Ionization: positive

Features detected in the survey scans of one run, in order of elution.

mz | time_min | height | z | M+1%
659.644 | 15.74 | 1.2e1 | - | -
576.548 | 15.75 | 3.8e1 | - | -
604.578 | 15.75 | 3.4e1 | - | -
662.672 | 15.75 | 3.3e1 | - | -
583.597 | 15.75 | 1.6e1 | - | -
586.522 | 15.75 | 1.4e1 | - | -
773.518 | 15.75 | 1.2e1 | - | -
712.652 | 15.75 | 1.1e1 | - | -
178.990 | 15.75 | 1.0e1 | - | -
540.559 | 15.75 | 2.8e1 | - | -
384.350 | 15.75 | 2.5e1 | - | -
927.236 | 15.75 | 2.1e1 | - | -
607.426 | 15.76 | 3.7e1 | 1 | 44
245.890 | 15.76 | 3.3e1 | - | -
581.584 | 15.76 | 2.1e1 | - | -
182.185 | 15.76 | 1.7e1 | - | -
601.536 | 15.76 | 1.6e1 | - | -
247.879 | 15.76 | 8.1e0 | - | -
562.523 | 15.77 | 3.7e1 | - | -
648.643 | 15.77 | 3.2e1 | - | -
399.215 | 15.77 | 2.7e1 | - | -
393.224 | 15.77 | 2.4e1 | - | -
716.192 | 15.77 | 1.1e1 | - | -
102.511 | 15.77 | 7.1e0 | - | -
524.516 | 15.78 | 3.7e1 | - | -
644.608 | 15.78 | 2.9e1 | - | -
624.647 | 15.78 | 2.7e1 | - | -
102.128 | 15.78 | 2.3e1 | - | -
637.651 | 15.78 | 2.2e1 | - | -
547.502 | 15.78 | 1.9e1 | - | -
607.606 | 15.78 | 1.9e1 | - | -
617.585 | 15.78 | 1.6e1 | - | -
470.477 | 15.78 | 1.0e1 | - | -
140.997 | 15.79 | 4.5e1 | - | -
284.919 | 15.79 | 3.7e1 | - | -
562.540 | 15.79 | 2.9e1 | - | -
559.510 | 15.79 | 1.3e1 | - | -
549.524 | 15.80 | 2.0e1 | - | -
651.646 | 15.80 | 1.8e1 | - | -
629.592 | 15.80 | 1.2e1 | - | -
588.539 | 15.80 | 2.9e1 | - | -
624.625 | 15.80 | 2.5e1 | - | -
110.021 | 15.80 | 1.9e1 | - | -
628.577 | 15.80 | 1.7e1 | - | -
286.914 | 15.80 | 1.6e1 | - | -
558.506 | 15.80 | 1.4e1 | - | -
681.687 | 15.80 | 1.4e1 | - | -
495.469 | 15.80 | 1.3e1 | - | -
578.565 | 15.81 | 4.5e1 | - | -
567.574 | 15.81 | 2.6e1 | - | -
145.958 | 15.81 | 2.1e1 | - | -
609.600 | 15.81 | 2.0e1 | - | -
101.008 | 15.81 | 1.4e1 | - | -
670.612 | 15.81 | 1.1e1 | - | -
568.577 | 15.82 | 4.1e1 | - | -
620.609 | 15.82 | 3.7e1 | 1 | 43
391.280 | 15.82 | 1.6e1 | - | -
509.484 | 15.82 | 1.5e1 | - | -
572.518 | 15.82 | 1.5e1 | - | -
538.531 | 15.83 | 4.2e1 | 1 | 53
596.614 | 15.83 | 2.8e1 | - | -
633.618 | 15.83 | 2.0e1 | - | -
576.555 | 15.84 | 4.2e1 | - | -
550.542 | 15.84 | 4.1e1 | - | -
103.959 | 15.84 | 2.9e1 | - | -
102.132 | 15.85 | 2.0e1 | - | -
136.027 | 15.85 | 1.7e1 | - | -
639.184 | 15.85 | 1.0e1 | - | -
746.767 | 15.85 | 8.1e0 | - | -
178.993 | 15.85 | 8.1e0 | - | -
632.612 | 15.86 | 2.6e1 | - | -
138.981 | 15.86 | 1.7e1 | - | -
702.671 | 15.86 | 1.5e1 | - | -
146.981 | 15.86 | 3.5e1 | - | -
186.983 | 15.86 | 3.1e1 | - | -
563.538 | 15.86 | 2.1e1 | - | -
149.933 | 15.86 | 9.1e0 | - | -
380.219 | 15.87 | 4.4e1 | - | -
618.600 | 15.87 | 3.3e1 | - | -
382.208 | 15.87 | 3.0e1 | - | -
384.346 | 15.87 | 2.3e1 | - | -
142.996 | 15.87 | 2.2e1 | - | -
532.490 | 15.87 | 1.9e1 | - | -
112.084 | 15.87 | 1.3e1 | - | -
171.152 | 15.87 | 1.1e1 | - | -
528.540 | 15.87 | 1.1e1 | - | -
566.571 | 15.88 | 4.6e1 | - | -
550.531 | 15.88 | 4.1e1 | - | -
339.184 | 15.88 | 2.3e1 | - | -
520.481 | 15.88 | 1.8e1 | - | -
102.091 | 15.88 | 1.4e1 | - | -
675.645 | 15.88 | 1.1e1 | - | -
716.717 | 15.88 | 1.1e1 | - | -
616.590 | 15.89 | 2.7e1 | - | -
648.653 | 15.89 | 2.7e1 | - | -
650.653 | 15.89 | 2.6e1 | - | -
542.561 | 15.89 | 2.2e1 | - | -
586.531 | 15.89 | 1.8e1 | - | -
283.265 | 15.89 | 1.8e1 | - | -
142.992 | 15.89 | 1.7e1 | - | -
